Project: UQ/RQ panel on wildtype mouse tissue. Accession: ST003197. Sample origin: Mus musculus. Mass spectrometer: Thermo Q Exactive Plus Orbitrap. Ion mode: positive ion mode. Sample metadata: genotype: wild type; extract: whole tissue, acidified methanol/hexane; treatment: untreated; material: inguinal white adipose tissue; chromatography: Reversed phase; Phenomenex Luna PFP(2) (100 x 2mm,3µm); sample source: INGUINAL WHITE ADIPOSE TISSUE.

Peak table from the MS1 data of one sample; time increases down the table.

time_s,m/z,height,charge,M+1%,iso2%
361,966.728,1.5e4,-,-,-
362,864.767,2.8e4,-,-,-
362,801.591,2.7e4,-,-,-
362,737.537,2.5e4,-,-,-
362,956.729,2.2e4,-,-,-
362,665.579,1.6e4,-,-,-
363,600.476,2.0e4,-,-,-
364,955.749,4.3e4,-,-,-
364,963.728,2.2e4,-,-,-
364,605.547,2.1e4,1,53,-
364,946.859,1.7e4,-,-,-
364,838.608,1.5e4,-,-,-
364,920.837,3.7e4,-,-,-
365,787.597,2.8e4,-,-,-
365,827.589,2.0e4,-,-,-
365,700.441,1.7e4,-,-,-
365,730.558,1.5e4,-,-,-
365,767.543,1.5e4,-,-,-
365,855.635,3.5e4,-,-,-
365,946.690,3.3e4,-,-,-
365,799.567,3.0e4,1,70,-
365,809.570,2.8e4,1,74,-
365,951.713,2.7e4,-,-,-
365,757.577,2.5e4,-,-,-
365,962.710,2.2e4,-,-,-
365,759.563,2.1e4,-,-,-
365,985.699,2.1e4,1,71,-
365,847.623,2.0e4,1,46,-
365,823.596,1.9e4,-,-,-
365,670.419,1.9e4,-,-,-
365,648.475,1.8e4,-,-,-
365,792.580,1.7e4,-,-,-
365,851.601,1.7e4,-,-,-
365,845.602,1.7e4,-,-,-
365,974.820,1.6e4,-,-,-
366,645.447,2.6e4,-,-,-
366,996.757,1.5e4,-,-,-
367,950.836,2.8e4,-,-,-
367,995.735,2.3e4,-,-,-
367,783.561,2.2e4,-,-,-
367,892.822,4.1e4,-,-,-
367,737.547,3.0e4,-,-,-
367,797.554,2.4e4,-,-,-
367,662.442,1.5e4,-,-,-
369,837.712,3.6e4,-,-,-
369,623.507,2.8e4,-,-,-
369,666.604,2.8e4,1,42,-
369,856.648,2.6e4,-,-,-
369,843.728,2.3e4,-,-,-
369,781.599,2.1e4,-,-,-
369,624.510,1.9e4,-,-,-
369,675.504,1.9e4,-,-,-
369,965.733,1.8e4,-,-,-
369,729.403,1.8e4,-,-,-
369,823.579,1.8e4,-,-,-
369,829.631,1.6e4,-,-,-
369,716.551,1.6e4,-,-,-
369,859.758,3.0e4,-,-,-
369,832.753,2.8e4,-,-,-
369,961.718,2.2e4,-,-,-
370,636.591,2.6e4,1,33,-
372,697.423,1.5e4,-,-,-
372,951.785,3.0e4,1,60,-
372,727.448,2.4e4,-,-,-
373,926.777,3.6e4,-,-,-
373,821.613,2.0e4,1,55,-
373,760.578,1.9e4,-,-,-
373,696.645,1.7e4,-,-,-
373,611.585,3.1e4,-,-,-
373,648.479,2.1e4,-,-,-
373,704.517,1.6e4,-,-,-
374,947.683,3.3e4,-,-,-
374,775.567,2.6e4,-,-,-
374,757.590,2.2e4,-,-,-
374,835.586,2.2e4,-,-,-
374,810.556,2.1e4,-,-,-
374,672.518,1.9e4,-,-,-
374,956.754,1.8e4,-,-,-
374,730.554,1.7e4,-,-,-
374,626.582,1.5e4,-,-,-
375,890.667,4.4e4,-,-,-
375,673.492,3.5e4,-,-,-
375,799.576,3.1e4,-,-,-
375,957.706,2.6e4,1,70,-
375,786.590,2.4e4,-,-,-
375,827.600,2.2e4,-,-,-
375,729.422,2.0e4,-,-,-
375,888.766,2.0e4,-,-,-
375,626.399,1.9e4,-,-,-
375,847.615,1.8e4,1,77,-
375,829.602,1.7e4,1,55,-
375,968.731,1.6e4,-,-,-
375,932.679,4.7e4,-,-,-
375,647.473,4.2e4,-,-,-
375,839.668,3.4e4,-,-,-
375,813.609,2.8e4,-,-,-
375,811.563,2.5e4,-,-,-
375,823.590,2.4e4,-,-,-
375,963.721,2.4e4,1,63,-
375,630.483,2.1e4,-,-,-
375,858.645,2.0e4,-,-,-
375,802.596,2.0e4,-,-,-
375,755.565,1.8e4,-,-,-
375,667.445,1.8e4,-,-,-
375,643.444,1.6e4,-,-,-
375,781.602,1.5e4,-,-,-
376,649.427,2.4e4,-,-,-
376,987.713,1.6e4,-,-,-
378,951.734,4.3e4,1,48,-
378,676.443,3.8e4,-,-,-
378,644.504,2.9e4,-,-,-
378,938.239,2.7e4,1,72,-
378,674.513,1.7e4,-,-,-
378,951.247,1.5e4,-,-,-
378,748.545,1.5e4,-,-,-
379,677.456,3.1e4,-,-,-
379,773.568,2.4e4,-,-,-
379,732.553,2.3e4,-,-,-
379,646.466,1.5e4,-,-,-
380,600.503,4.8e4,-,-,-
380,951.716,3.9e4,1,52,-
380,971.727,3.1e4,-,-,-
380,961.699,3.0e4,-,-,-
380,753.505,1.8e4,-,-,-
380,614.494,1.8e4,-,-,-
380,875.800,4.6e4,-,-,-
380,829.749,2.3e4,-,-,-
380,925.241,2.1e4,-,-,-
380,672.534,2.0e4,-,-,-
380,912.224,1.9e4,-,-,-
380,810.550,1.9e4,-,-,-
380,702.528,1.5e4,-,-,-
381,788.590,1.7e4,-,-,-
381,737.536,1.6e4,-,-,-
381,880.734,3.2e4,-,-,-
381,811.577,2.6e4,-,-,-
381,649.430,2.4e4,-,-,-
381,926.233,2.1e4,-,-,-
381,802.591,1.9e4,-,-,-
381,836.591,1.5e4,-,-,-
383,651.445,2.4e4,-,-,-
383,843.701,4.4e4,1,39,-
383,650.432,3.6e4,-,-,-
383,925.234,3.3e4,-,-,-
383,799.559,2.7e4,-,-,-
383,859.691,2.0e4,-,-,-
383,822.764,1.9e4,-,-,-
383,913.225,1.8e4,-,-,-
383,603.448,1.7e4,-,-,-
383,758.573,1.7e4,-,-,-
383,965.692,1.7e4,-,-,-
383,786.583,1.5e4,-,-,-
384,631.485,3.5e4,-,-,-
384,837.611,2.7e4,-,-,-
384,819.599,2.5e4,-,-,-
384,626.395,2.3e4,-,-,-
384,952.718,2.2e4,-,-,-
384,821.604,2.0e4,1,56,-
384,755.565,1.8e4,-,-,-
384,795.605,1.8e4,-,-,-
384,726.467,1.8e4,-,-,-
384,693.463,1.7e4,-,-,-
384,614.482,1.6e4,-,-,-
384,689.517,1.5e4,-,-,-
384,781.598,1.5e4,-,-,-
385,947.704,4.1e4,-,-,-
385,941.718,4.1e4,-,-,-
385,839.674,3.8e4,-,-,-
385,890.661,3.6e4,-,-,-
385,951.690,3.1e4,-,-,-
385,815.662,3.0e4,-,-,-
385,858.670,3.0e4,-,-,-
385,801.588,2.8e4,-,-,-
385,773.565,2.5e4,-,-,-
385,809.577,2.3e4,-,-,-
385,963.698,2.2e4,-,-,-
385,783.570,2.1e4,-,-,-
385,731.548,2.1e4,-,-,-
385,942.698,2.0e4,-,-,-
385,967.712,1.9e4,-,-,-
385,817.585,1.8e4,-,-,-
385,643.448,1.5e4,-,-,-
385,927.676,3.3e4,-,-,-
385,835.583,2.7e4,-,-,-
385,926.706,2.6e4,-,-,-
385,856.749,2.3e4,-,-,-
385,950.700,1.8e4,-,-,-
385,799.686,1.8e4,1,54,-
385,827.697,1.7e4,-,-,-
385,675.504,1.7e4,-,-,-
386,687.439,1.5e4,-,-,-
386,676.451,1.6e4,-,-,-
387,600.484,1.7e4,-,-,-
387,901.780,1.6e4,-,-,-
388,963.709,2.5e4,-,-,-
388,614.490,1.9e4,-,-,-
388,795.595,1.8e4,-,-,-
388,750.526,1.6e4,-,-,-
388,926.678,2.5e4,-,-,-
388,823.590,2.1e4,-,-,-
